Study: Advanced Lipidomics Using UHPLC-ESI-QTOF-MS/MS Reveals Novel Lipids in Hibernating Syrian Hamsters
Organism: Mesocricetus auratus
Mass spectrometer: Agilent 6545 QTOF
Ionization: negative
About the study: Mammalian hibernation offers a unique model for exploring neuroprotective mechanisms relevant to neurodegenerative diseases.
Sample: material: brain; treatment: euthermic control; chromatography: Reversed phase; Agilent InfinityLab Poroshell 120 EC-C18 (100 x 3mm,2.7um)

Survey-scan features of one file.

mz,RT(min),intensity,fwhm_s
168.966,0.84,8.9e3,7
239.067,0.84,6.2e3,3
138.019,0.88,1.4e4,3
293.175,0.90,8.3e3,3
179.071,0.97,1.6e4,2
133.014,0.99,1.0e4,29
265.157,1.00,7.6e3,3
115.004,1.01,6.9e3,35
223.028,1.03,9.7e3,4
473.218,1.07,1.8e4,4
343.228,1.13,6.8e3,7
319.228,1.18,7.9e3,3
199.170,1.48,2.8e4,3
568.267,1.64,7.7e3,3
213.186,1.77,5.9e3,4
122.969,1.99,3.4e4,122
325.217,2.00,1.2e4,4
524.278,2.03,1.2e4,4
500.278,2.09,9.6e3,4
602.346,2.15,8.4e3,3
227.201,2.16,1.5e5,3
524.278,2.17,6.5e4,4
606.281,2.17,8.1e3,4
100.968,2.24,3.8e4,193
500.278,2.24,4.4e4,4
168.972,2.28,8.2e3,146
253.217,2.38,1.4e5,7
554.346,2.39,6.8e3,4
327.234,2.40,4.0e6,4
283.243,2.40,3.2e4,3
425.215,2.40,6.8e3,4
409.235,2.41,2.4e4,4
655.472,2.41,9.8e3,2
491.238,2.41,7.1e3,4
241.217,2.49,1.9e4,6
385.236,2.58,3.3e4,4
607.473,2.58,1.0e4,3
467.238,2.58,8.9e3,4
629.454,2.58,8.4e3,3
259.243,2.58,6.4e3,3
303.235,2.59,4.8e6,4
401.216,2.59,8.4e3,4
554.346,2.59,4.9e4,4
241.217,2.61,8.5e4,3
279.233,2.67,3.4e5,3
361.259,2.67,1.8e4,4
478.293,2.69,9.1e3,4
452.278,2.69,1.5e4,4
580.362,2.77,3.3e4,4
406.296,2.78,2.1e4,3
329.248,2.80,4.2e4,3
267.232,2.83,2.4e4,4
599.319,2.85,8.6e3,4
560.296,2.85,6.7e3,4
478.293,2.86,3.7e4,4
528.309,2.90,1.2e4,4
329.249,2.91,3.8e5,4
461.290,2.95,1.9e4,3
305.249,2.99,1.2e5,4
437.290,3.05,1.6e4,4
223.028,3.06,7.7e3,3
436.283,3.06,6.0e3,4
419.239,3.07,9.3e3,4
255.234,3.08,4.0e6,4
337.235,3.08,2.8e4,4
511.473,3.08,1.2e4,3
353.216,3.08,6.4e3,4
355.264,3.14,1.1e4,3
305.248,3.15,8.3e4,3
358.296,3.17,1.4e4,4
462.298,3.21,1.8e4,4
281.250,3.27,5.0e6,5
445.254,3.27,1.3e4,4
379.231,3.27,1.2e4,5
585.486,3.27,6.9e3,3
527.257,3.27,6.3e3,5
363.251,3.28,4.3e4,4
563.504,3.28,2.0e4,3
331.265,3.31,9.2e5,3
413.267,3.32,6.2e3,4
384.311,3.36,3.9e4,4
389.291,3.40,2.5e5,3
269.248,3.42,3.0e4,4
582.377,3.45,1.5e4,4
307.264,3.51,8.8e4,8
398.265,3.52,7.6e3,383
389.292,3.54,1.6e6,3
269.248,3.54,7.8e4,4
480.309,3.54,4.9e4,3
349.275,3.54,4.3e4,4
365.246,3.54,1.8e4,4
562.312,3.54,8.1e3,4
375.272,3.54,7.8e3,4
277.184,3.54,6.4e3,4
585.509,3.54,6.4e3,5
415.306,3.56,1.0e4,4
357.279,3.64,1.3e4,4
506.324,3.64,7.2e3,4
415.306,3.69,4.6e4,3
295.264,3.70,1.9e4,5
242.175,3.72,7.8e3,4
396.217,3.74,5.8e3,4
403.306,3.81,9.3e3,4
333.279,3.88,4.4e4,3
464.314,3.88,7.3e3,4
242.176,3.92,1.1e4,3
403.306,3.94,3.7e4,3
283.266,3.98,4.8e6,4
365.267,3.98,4.5e4,4
447.270,3.98,1.5e4,4
567.535,3.98,1.4e4,3
381.247,3.98,1.2e4,4
529.273,3.98,7.8e3,4
589.517,3.98,6.3e3,3
386.327,4.01,6.7e3,3
359.295,4.03,6.1e4,3
309.280,4.09,6.9e5,3
391.282,4.09,6.7e3,4
399.311,4.16,7.9e4,4
417.323,4.19,1.1e6,3
393.277,4.19,3.6e4,3
377.306,4.19,1.5e4,3
641.572,4.19,1.1e4,3
613.541,4.19,7.7e3,3
940.001,4.22,2.4e4,207
377.307,4.31,5.6e4,5
223.028,4.31,2.1e4,3
141.016,4.31,1.7e4,193
239.059,4.31,1.1e4,3
311.168,4.31,9.0e3,6
339.199,4.31,7.4e3,6
313.078,4.31,6.9e3,3
165.040,4.31,6.3e3,3
417.325,4.32,5.0e6,4
393.278,4.32,1.2e5,3
335.295,4.32,2.9e4,4
100.933,4.32,2.1e4,184
403.304,4.32,1.8e4,3
441.264,4.32,1.5e4,4
641.572,4.32,1.3e4,6
277.184,4.32,1.2e4,4
425.305,4.32,1.1e4,3
325.183,4.32,1.1e4,7
613.540,4.32,1.0e4,6
723.595,4.32,9.8e3,3
291.199,4.32,9.2e3,4
305.215,4.32,7.9e3,4
423.310,4.32,7.4e3,4
437.273,4.32,6.3e3,6
419.263,4.33,7.6e3,5
459.326,4.38,1.0e4,40
297.279,4.39,2.9e4,4
443.337,4.40,2.1e4,3
431.337,4.68,1.1e4,3
401.327,4.78,5.9e3,3
311.295,4.79,6.6e4,4
940.000,4.81,2.4e4,170
223.028,4.82,1.3e4,3
239.060,4.82,7.7e3,3
337.311,4.87,8.1e4,3
445.353,4.93,1.8e4,4
1074.017,5.03,1.0e4,4
1063.027,5.03,1.5e4,5
363.326,5.05,1.3e4,4
445.353,5.08,1.9e5,4
421.308,5.08,6.4e3,4
471.368,5.14,6.1e3,4
325.311,5.26,7.1e3,5
351.326,5.33,1.2e4,4
112.985,5.41,7.0e3,142
928.470,5.43,7.6e3,5
223.027,5.44,9.4e3,4
917.479,5.51,2.0e4,10
958.481,5.52,6.9e3,5
778.513,5.57,6.4e3,4
804.529,5.75,9.2e3,5
339.326,5.80,2.5e4,5
881.517,5.83,1.6e4,5
365.341,5.86,1.5e4,5
857.519,6.01,1.4e5,5
939.520,6.01,1.1e4,5
1021.523,6.01,6.2e3,5
473.384,6.12,2.4e4,5
883.534,6.13,5.9e4,6
1544.867,6.17,1.2e4,5
769.502,6.21,1.3e4,5
223.027,6.27,7.4e3,6
834.508,6.28,6.7e3,5
822.540,6.35,4.8e4,5
795.517,6.35,8.6e3,6
353.342,6.44,7.6e3,9
806.546,6.59,1.4e5,5
809.517,6.78,6.0e3,6
835.534,6.94,1.6e4,8
909.549,6.96,1.3e4,6
808.561,7.05,1.6e4,6
761.581,7.17,1.4e4,8
367.357,7.17,2.3e4,7
1049.554,7.19,1.2e4,5
967.552,7.20,2.5e4,6
579.393,7.22,9.2e3,15
596.471,7.24,2.5e4,5
885.551,7.25,9.5e5,5
747.518,7.25,1.1e5,4
933.548,7.25,1.1e4,4
775.510,7.25,8.9e3,4
122.969,7.26,1.2e5,6
277.184,7.26,1.7e4,9
325.184,7.26,1.6e4,8
291.200,7.26,1.4e4,8
821.538,7.26,1.2e4,4
1020.516,7.26,1.2e4,9
339.199,7.26,1.0e4,8
820.560,7.26,1.0e4,4
1102.519,7.26,6.8e3,9
453.352,7.27,1.6e4,4
311.168,7.27,1.4e4,8
152.992,7.27,8.8e3,9
499.356,7.27,8.3e3,5
764.544,7.27,6.0e3,6
834.530,7.27,3.3e5,6
856.511,7.27,5.8e4,10
305.215,7.27,1.1e4,8
938.513,7.28,3.1e4,8
760.513,7.29,2.7e4,9
465.307,7.29,1.3e4,11
118.924,7.30,3.0e4,8
479.323,7.31,3.8e4,10
782.494,7.31,6.0e3,11
223.027,7.39,1.5e4,6
239.059,7.39,8.9e3,6
398.265,7.39,7.5e3,251
594.510,7.40,4.1e4,6
864.575,7.42,4.4e4,7
946.578,7.42,1.1e4,7
773.532,7.45,8.3e3,8
787.596,7.50,8.1e3,7
797.533,7.51,1.4e4,7
872.562,7.51,6.8e3,8
790.559,7.52,2.9e4,7
786.528,7.55,2.5e4,15
808.510,7.56,6.6e3,16
838.538,7.60,9.8e3,8
890.590,7.60,7.2e3,10
762.508,7.62,2.3e5,7
844.510,7.62,2.9e4,7
926.513,7.63,1.0e4,8
850.571,7.71,2.0e4,7
810.527,7.71,7.5e3,20
840.576,7.74,8.4e4,8
922.578,7.74,1.7e4,8
1004.580,7.74,6.7e3,8
876.587,7.79,2.0e4,7
788.523,7.81,6.0e4,8
870.525,7.82,9.7e3,8
381.373,7.86,7.8e3,35
867.594,7.92,7.7e3,10
816.575,7.94,2.1e4,9
866.590,7.95,1.5e4,10
738.507,7.96,9.1e4,7
687.496,7.96,6.0e3,8
714.507,7.96,5.8e3,8
820.510,7.97,1.4e4,7
795.528,8.00,6.4e3,7
834.576,8.06,2.5e4,7
876.586,8.06,6.8e3,7
902.602,8.12,9.6e3,8
860.592,8.13,1.8e4,7
764.523,8.18,8.0e4,8
846.526,8.18,1.4e4,9
821.544,8.20,9.4e3,9
852.587,8.33,8.0e3,7
473.400,8.43,1.5e5,10
886.607,8.48,2.7e4,7
746.513,8.49,1.9e5,8
828.515,8.49,2.5e4,8
910.518,8.49,9.2e3,9
836.543,8.55,9.5e3,18
863.564,8.60,1.4e4,9
890.601,8.65,6.6e3,8
772.528,8.71,1.0e5,10
854.531,8.71,1.5e4,10
836.591,8.71,1.4e4,8
805.579,8.74,3.6e4,7
802.604,8.74,1.7e4,8
742.584,8.75,8.1e4,8
778.560,8.75,2.6e4,7
828.599,8.75,1.4e4,7
856.575,8.75,9.2e3,7
808.592,8.75,6.9e3,7
940.000,8.78,2.3e4,99
764.522,8.78,1.4e4,9
862.607,8.78,6.7e3,8
748.528,8.82,1.1e4,8
599.500,8.90,4.5e4,7
650.497,8.90,1.6e4,8
536.504,8.91,1.3e4,8
596.526,8.91,1.7e5,8
572.480,8.91,1.7e4,7
804.515,8.91,1.4e4,8
622.519,8.91,9.2e3,8
722.513,8.92,9.7e4,9
651.500,8.92,6.9e3,8
886.518,8.92,5.8e3,8
223.027,8.95,7.1e3,8
953.618,8.99,1.1e4,7
871.615,9.00,2.5e4,7
789.613,9.01,1.6e5,8
957.584,9.08,6.6e3,13
838.559,9.09,7.4e3,15
792.576,9.10,2.5e5,10
874.579,9.11,4.6e4,11
956.581,9.12,1.4e4,12
748.529,9.15,2.1e5,10
831.534,9.16,8.2e3,10
830.531,9.19,1.5e4,10
395.389,9.22,8.9e3,30
788.544,9.25,2.2e4,16
789.548,9.27,9.4e3,17
762.564,9.27,6.6e3,8
892.607,9.29,1.8e4,8
786.609,9.30,3.2e4,9
726.588,9.30,8.0e3,9
562.520,9.34,3.8e4,9
648.535,9.34,1.2e4,12
625.516,9.35,2.8e4,11
676.512,9.35,2.4e4,11
622.543,9.35,7.7e5,9
598.496,9.35,2.0e4,10
579.393,9.37,6.2e3,54
818.593,9.40,4.3e5,14
900.594,9.40,6.6e4,15
1578.167,9.40,6.9e3,10
766.538,9.45,1.8e4,8
982.597,9.45,1.8e4,17
1064.599,9.48,5.8e3,18
790.540,9.62,3.8e5,10
872.542,9.62,4.8e4,10
954.544,9.62,1.3e4,11
878.602,9.65,3.5e4,8
409.276,9.66,7.2e3,84
904.619,9.68,9.8e4,8
844.606,9.70,2.2e4,15
716.523,9.73,4.3e4,11
605.477,9.74,6.5e3,10
798.525,9.75,7.3e3,11
868.606,9.80,4.1e4,10
950.609,9.81,9.0e3,10
748.527,9.90,8.6e3,10
119.036,9.95,1.3e4,270
742.539,10.01,6.5e4,12
824.543,10.01,1.3e4,11
610.540,10.10,1.6e4,8
931.547,10.10,7.1e3,12
766.540,10.11,2.8e5,10
848.542,10.12,4.0e4,11
930.544,10.13,1.5e4,12
862.607,10.14,2.1e4,9
888.625,10.16,2.8e5,9
788.625,10.20,9.0e3,10
789.571,10.50,7.2e3,10
880.618,10.51,3.0e4,10
906.633,10.56,1.1e4,11
940.000,10.58,2.4e4,104
832.546,10.71,7.7e3,11
750.544,10.73,4.0e4,11
118.924,10.80,1.5e4,89
100.967,10.81,3.0e4,163
815.588,10.84,1.1e4,15
856.547,10.86,2.0e4,11
938.549,10.86,7.8e3,11
774.544,10.87,1.3e5,11
699.519,11.00,7.4e3,11
859.565,11.03,6.4e3,13
804.611,11.04,1.1e4,14
776.559,11.04,7.3e4,12
864.623,11.04,1.5e4,8
858.561,11.06,1.2e4,13
890.639,11.07,8.0e4,8
700.528,11.08,7.1e4,10
782.531,11.08,1.2e4,10
468.281,11.14,6.2e3,25
770.615,11.18,1.7e5,7
830.635,11.18,3.6e4,7
884.607,11.18,1.8e4,7
930.596,11.18,9.2e3,7
902.565,11.18,5.9e3,6
806.592,11.19,6.2e4,7
836.622,11.19,1.2e4,8
912.637,11.19,1.1e4,7
874.556,11.19,8.1e3,7
833.611,11.19,9.3e4,8
792.554,11.19,4.5e4,6
910.623,11.23,1.1e4,5
956.612,11.23,6.0e3,5
796.631,11.24,1.3e5,6
859.626,11.24,6.2e4,5
832.607,11.24,5.1e4,5
856.642,11.24,3.3e4,9
882.646,11.24,1.8e4,5
